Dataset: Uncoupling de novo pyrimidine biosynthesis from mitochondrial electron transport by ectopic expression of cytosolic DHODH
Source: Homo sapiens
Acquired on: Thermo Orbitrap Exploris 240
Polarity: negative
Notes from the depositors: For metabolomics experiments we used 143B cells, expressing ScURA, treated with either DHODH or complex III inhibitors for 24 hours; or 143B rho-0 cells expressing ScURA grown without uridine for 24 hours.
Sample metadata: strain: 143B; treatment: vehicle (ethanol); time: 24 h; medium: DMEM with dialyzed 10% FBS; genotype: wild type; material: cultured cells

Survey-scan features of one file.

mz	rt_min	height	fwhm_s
89.043	15.20	1.2e5	5
213.150	15.20	8.3e4	7
355.872	15.22	8.3e5	23
640.780	15.22	3.3e5	18
552.810	15.22	2.4e5	18
87.009	15.22	1.7e5	22
348.387	15.22	1.3e5	7
506.832	15.23	6.2e5	24
718.761	15.23	3.2e5	15
779.730	15.23	2.6e5	13
746.744	15.25	3.6e5	10
685.775	15.25	3.3e5	10
701.749	15.25	2.9e5	23
499.828	15.25	2.6e5	17
609.792	15.25	1.9e5	11
752.728	15.25	1.9e5	20
813.698	15.25	1.8e5	9
738.757	15.25	1.5e5	10
744.742	15.25	1.5e5	13
199.000	15.25	1.2e5	13
858.689	15.25	1.2e5	5
620.783	15.27	5.0e5	11
646.765	15.27	3.4e5	12
787.716	15.27	2.8e5	19
658.774	15.27	2.3e5	13
719.743	15.27	2.0e5	20
670.762	15.27	1.9e5	19
824.725	15.28	4.3e5	11
593.783	15.28	4.0e5	19
585.796	15.28	3.1e5	16
665.778	15.28	2.9e5	18
666.761	15.28	2.8e5	13
707.734	15.28	2.8e5	12
638.778	15.28	2.2e5	21
805.712	15.28	1.9e5	5
579.810	15.28	1.9e5	7
157.087	15.28	1.6e5	17
347.885	15.30	8.6e5	24
426.849	15.30	4.8e5	12
559.814	15.30	2.5e5	11
727.730	15.30	2.3e5	7
85.030	15.30	1.9e5	24
185.118	15.30	1.8e5	30
115.076	15.30	1.2e5	10
102.056	15.30	1.1e5	9
373.867	15.31	5.4e5	8
613.779	15.31	3.6e5	6
157.123	15.31	1.8e5	54
664.760	15.31	1.4e5	9
401.850	15.33	6.2e5	22
453.849	15.33	1.5e5	13
408.854	15.34	8.5e5	29
446.845	15.34	4.6e5	24
226.864	15.34	3.7e5	22
560.797	15.34	3.0e5	24
699.747	15.34	2.7e5	24
605.792	15.34	1.5e5	22
500.823	15.34	1.3e5	17
487.818	15.36	5.8e5	23
479.831	15.36	4.8e5	16
340.881	15.36	4.6e5	23
454.832	15.36	4.6e5	9
595.784	15.36	3.2e5	17
507.815	15.36	2.7e5	25
90.971	15.36	1.1e5	7
94.993	15.36	1.0e5	16
348.868	15.36	9.3e4	6
654.752	15.37	2.4e5	30
525.809	15.37	9.8e4	10
249.885	15.39	1.0e5	9
674.748	15.41	2.5e5	21
639.761	15.41	1.6e5	9
393.863	15.42	4.9e5	23
536.813	15.42	2.9e5	37
529.809	15.42	2.2e5	12
725.728	15.42	1.9e5	7
199.134	15.42	1.5e5	28
220.887	15.42	1.5e5	29
102.064	15.42	1.1e5	10
199.000	15.44	1.6e5	8
540.801	15.44	1.6e5	7
430.993	15.44	1.6e5	8
143.108	15.44	1.5e5	8
162.982	15.44	1.0e5	7
470.841	15.45	3.7e5	34
320.886	15.45	2.0e5	19
609.756	15.45	1.7e5	18
521.822	15.45	1.4e5	8
284.898	15.45	1.4e5	24
643.762	15.45	1.3e5	8
116.929	15.47	3.1e5	18
424.828	15.47	2.6e5	9
558.795	15.47	2.0e5	25
381.854	15.48	3.8e5	28
389.841	15.48	2.2e5	26
621.766	15.48	2.1e5	11
700.731	15.48	1.9e5	8
495.805	15.50	4.2e5	16
513.800	15.50	3.6e5	14
662.739	15.50	2.1e5	9
235.121	15.50	1.4e5	16
234.894	15.50	1.3e5	6
430.849	15.52	3.6e5	37
680.733	15.52	2.4e5	21
383.855	15.52	1.9e5	20
74.025	15.52	1.7e5	47
462.819	15.53	3.9e5	13
533.796	15.53	3.0e5	5
472.827	15.53	2.5e5	7
348.868	15.53	1.5e5	9
574.769	15.55	3.3e5	27
101.024	15.55	2.3e5	49
541.783	15.55	1.7e5	19
590.743	15.55	1.3e5	9
442.823	15.56	3.2e5	9
415.822	15.56	2.1e5	17
434.836	15.58	4.9e5	33
450.810	15.58	1.8e5	11
642.777	15.58	1.8e5	33
635.739	15.58	1.7e5	13
89.043	15.58	1.2e5	12
60.986	15.60	4.8e5	9
552.787	15.60	3.4e5	24
407.835	15.60	2.6e5	25
452.830	15.60	2.5e5	11
165.041	15.60	2.3e5	15
521.787	15.60	2.2e5	20
470.806	15.60	2.2e5	12
171.139	15.61	3.3e5	52
409.837	15.61	2.9e5	28
662.739	15.61	1.2e5	7
364.877	15.63	4.3e5	42
324.885	15.63	2.8e5	26
460.818	15.63	2.7e5	14
468.805	15.63	2.5e5	15
61.005	15.63	1.9e5	18
60.979	15.63	1.7e5	17
419.844	15.63	1.7e5	21
61.007	15.63	1.7e5	11
87.009	15.63	1.5e5	12
61.000	15.64	5.2e5	13
547.769	15.64	1.8e5	15
256.240	15.64	1.5e5	12
249.885	15.64	1.3e5	10
61.000	15.66	6.0e5	4
269.249	15.66	1.7e5	16
271.228	15.66	1.5e5	22
185.155	15.67	1.6e5	27
674.726	15.67	1.6e5	11
298.906	15.69	3.1e5	34
128.997	15.69	2.1e5	48
90.971	15.69	1.6e5	8
213.186	15.69	1.3e5	7
100.986	15.71	1.6e6	9
162.960	15.71	9.6e5	5
480.814	15.71	2.7e5	3
539.782	15.71	1.6e5	13
96.009	15.71	1.4e5	8
105.056	15.71	9.9e4	7
194.906	15.72	9.9e5	4
658.751	15.72	2.2e5	8
346.866	15.72	2.0e5	21
558.795	15.74	1.5e5	6
486.815	15.75	3.2e5	15
521.787	15.75	2.1e5	8
396.844	15.75	1.8e5	4
502.789	15.75	1.6e5	13
404.869	15.75	1.6e5	16
285.271	15.75	1.6e5	25
166.994	15.75	1.2e5	14
274.887	15.77	4.3e5	24
61.007	15.77	2.3e5	14
568.761	15.77	1.7e5	15
516.798	15.77	1.4e5	13
340.858	15.78	2.5e5	22
462.797	15.78	1.9e5	23
60.999	15.80	5.6e5	5
342.895	15.80	3.0e5	31
117.019	15.80	2.1e5	11
551.768	15.80	1.3e5	7
143.071	15.80	1.1e5	4
423.809	15.82	1.1e5	9
544.812	15.83	2.2e5	24
399.848	15.83	1.7e5	12
293.176	15.83	1.1e5	7
84.009	15.85	1.5e5	37
438.848	15.86	4.5e5	28
446.822	15.86	3.0e5	8
291.899	15.86	1.3e5	10
60.986	15.88	5.9e5	11
224.166	15.88	2.0e5	43
354.853	15.88	1.7e5	7
213.150	15.88	1.5e5	8
424.853	15.89	1.4e5	7
131.071	15.89	1.3e5	8
380.851	15.91	3.4e5	36
478.840	15.91	2.6e5	37
658.776	15.92	1.7e5	20
78.959	15.94	4.9e5	10
71.014	15.94	2.0e5	15
